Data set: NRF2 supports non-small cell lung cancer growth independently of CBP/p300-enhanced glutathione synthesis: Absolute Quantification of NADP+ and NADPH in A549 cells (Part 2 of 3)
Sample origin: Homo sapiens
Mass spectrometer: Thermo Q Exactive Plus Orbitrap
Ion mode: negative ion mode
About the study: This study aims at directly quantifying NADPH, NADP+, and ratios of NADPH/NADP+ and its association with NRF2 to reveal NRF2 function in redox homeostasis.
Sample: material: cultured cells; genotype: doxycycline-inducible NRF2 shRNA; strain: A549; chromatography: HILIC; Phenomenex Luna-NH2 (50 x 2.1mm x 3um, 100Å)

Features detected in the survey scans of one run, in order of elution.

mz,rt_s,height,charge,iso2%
141.012,342,2.7e5,-,-
60.017,342,1.7e6,-,-
76.970,343,2.9e5,-,-
371.539,343,2.4e5,-,-
60.017,343,1.7e6,1,-
216.989,343,1.1e5,-,-
132.982,344,4.5e5,-,-
76.970,345,2.9e5,-,-
73.030,345,4.0e5,-,-
83.025,345,1.9e5,-,-
73.030,346,3.6e5,-,-
83.025,346,2.0e5,-,-
76.970,346,2.9e5,-,-
156.944,348,1.1e6,-,-
78.959,348,2.4e5,-,-
127.002,348,1.8e6,-,-
73.030,348,3.7e5,-,-
360.977,349,1.3e5,-,-
61.018,350,1.7e6,-,-
76.970,350,3.3e5,-,-
154.941,350,1.3e5,-,-
132.982,350,4.3e5,-,-
94.981,350,1.1e6,-,-
89.025,350,1.8e5,-,-
127.002,351,1.8e6,-,-
60.017,351,1.8e6,1,-
175.043,351,1.1e6,-,-
132.982,352,4.0e5,-,-
523.991,352,7.9e4,-,-
625.939,352,1.6e5,1,-
587.980,352,6.5e4,-,-
127.002,353,1.8e6,-,-
156.944,353,1.0e6,-,-
527.971,353,5.3e5,-,-
301.475,353,4.9e5,-,-
155.002,353,3.9e5,-,-
76.970,353,3.0e5,-,-
549.954,353,9.8e4,-,-
134.048,353,7.8e4,-,-
142.021,353,1.4e6,-,-
68.996,353,1.2e5,-,-
521.008,353,7.5e4,-,-
78.959,353,2.4e5,-,-
76.970,354,3.1e5,-,-
301.977,354,6.8e4,-,-
603.958,354,2.3e5,-,-
528.974,354,6.2e4,-,-
293.486,355,6.1e4,-,-
507.993,355,1.0e5,-,-
73.030,356,3.8e5,-,-
78.959,356,2.4e5,-,-
94.981,356,1.1e6,-,-
175.043,358,1.2e6,-,-
73.030,358,3.8e5,-,-
142.021,358,1.5e6,-,-
96.970,358,1.8e5,-,-
60.017,359,1.8e6,-,-
73.030,359,3.9e5,-,-
76.970,359,3.1e5,-,-
94.981,360,1.2e6,-,-
83.025,360,2.0e5,-,-
172.952,361,9.6e4,-,-
127.002,361,1.9e6,-,-
156.944,362,1.1e6,-,-
60.017,362,1.6e6,1,-
73.030,362,3.5e5,-,-
175.043,363,1.2e6,-,-
172.951,363,9.6e4,-,-
94.981,363,1.1e6,-,-
60.017,364,1.9e6,-,-
76.970,364,3.1e5,-,-
156.944,365,1.2e6,-,-
94.981,365,1.1e6,-,-
127.002,366,1.9e6,-,-
175.043,366,1.2e6,-,-
116.929,366,1.8e5,-,-
209.041,366,6.1e4,-,-
60.018,366,6.7e4,-,-
94.981,367,1.2e6,-,-
78.959,367,1.9e5,-,-
155.947,367,1.7e6,-,-
156.944,367,1.1e6,-,-
68.996,367,1.1e5,-,-
60.017,368,1.8e6,1,-
73.030,369,3.5e5,-,-
76.970,369,3.1e5,-,-
95.981,369,7.9e4,-,-
175.043,370,1.3e6,-,-
156.944,370,1.2e6,-,-
127.002,371,1.9e6,-,-
73.030,371,4.1e5,-,-
76.970,371,3.2e5,-,-
155.947,372,1.9e6,-,-
94.981,372,1.1e6,-,-
365.556,373,1.3e5,2,-
155.002,373,3.7e5,-,-
94.981,373,1.1e6,-,-
99.007,374,2.1e5,-,-
116.929,374,2.0e5,-,-
73.030,374,4.1e5,-,-
76.970,374,3.0e5,-,-
366.994,375,7.2e4,-,-
60.017,375,1.8e6,-,-
175.043,375,1.2e6,-,-
76.970,375,3.2e5,-,-
60.017,376,1.8e6,-,-
94.981,377,1.1e6,-,-
60.017,377,1.7e6,-,-
132.982,377,4.4e5,-,-
172.951,377,8.6e4,-,-
68.996,378,1.2e5,-,-
116.929,378,1.9e5,-,-
60.017,379,1.8e6,1,-
127.002,379,1.8e6,-,-
73.030,379,3.8e5,-,-
175.043,379,1.1e6,-,-
156.944,379,1.1e6,-,-
83.025,381,1.9e5,-,-
60.017,381,1.8e6,-,-
61.989,381,9.5e5,-,-
132.982,381,4.0e5,-,-
172.951,381,9.0e4,-,-
99.007,381,1.9e5,-,-
142.020,382,1.5e6,-,-
127.002,383,1.8e6,-,-
60.017,383,1.8e6,1,-
142.021,384,1.5e6,-,-
94.981,384,1.1e6,-,-
155.947,384,1.6e6,-,-
73.030,384,4.0e5,-,-
141.012,384,2.4e5,-,-
132.982,385,4.1e5,-,-
60.017,385,1.8e6,-,-
127.002,386,1.9e6,-,-
94.981,386,1.1e6,-,-
89.025,386,1.8e5,-,-
155.947,387,1.7e6,-,-
175.043,387,1.2e6,-,-
374.993,387,1.2e6,-,-
94.981,387,1.1e6,-,-
76.970,387,3.1e5,-,-
173.958,388,1.3e6,-,-
116.929,388,2.2e5,-,-
76.970,389,3.0e5,-,-
60.017,389,1.9e6,-,-
155.947,389,1.6e6,-,-
175.043,389,1.2e6,-,-
73.030,389,3.8e5,-,-
82.954,389,1.6e5,-,-
216.986,389,6.9e4,-,-
388.945,390,6.3e4,-,-
73.030,390,3.8e5,-,-
127.002,391,1.9e6,-,-
94.981,391,1.1e6,-,-
60.017,392,1.8e6,1,-
142.021,392,1.5e6,-,-
90.972,392,7.2e4,-,-
61.989,393,1.0e6,-,-
78.959,393,1.5e5,-,-
76.970,393,3.1e5,-,-
83.025,393,2.0e5,-,-
142.021,394,1.5e6,-,-
73.030,394,4.0e5,-,-
60.017,394,1.8e6,-,-
94.981,394,1.1e6,-,-
172.951,394,8.9e4,-,-
127.002,395,1.9e6,-,-
61.021,396,6.3e4,-,-
175.043,396,1.2e6,-,-
73.030,396,4.0e5,-,-
155.947,396,1.7e6,-,-
156.944,396,1.2e6,-,-
73.030,397,3.5e5,-,-
175.043,397,1.1e6,-,-
94.981,397,1.1e6,-,-
60.017,398,1.9e6,1,-
76.970,398,2.8e5,-,-
127.002,398,1.8e6,-,-
60.017,399,1.9e6,-,-
127.002,400,1.9e6,-,-
60.017,400,1.8e6,-,-
94.981,400,1.2e6,-,-
76.970,400,3.0e5,-,-
155.947,400,1.7e6,-,-
175.043,401,1.2e6,-,-
172.951,401,1.0e5,-,-
61.018,401,1.9e6,-,-
68.996,402,1.1e5,-,-
142.017,402,6.0e4,-,-
60.017,403,1.8e6,-,-
73.030,403,3.8e5,-,-
83.025,405,2.0e5,-,-
155.002,405,4.0e5,-,-
76.970,405,3.1e5,-,-
99.007,405,1.9e5,-,-
142.017,405,8.2e4,-,-
60.017,405,1.9e6,-,-
73.030,406,4.0e5,-,-
94.981,408,1.1e6,-,-
60.017,408,1.8e6,-,-
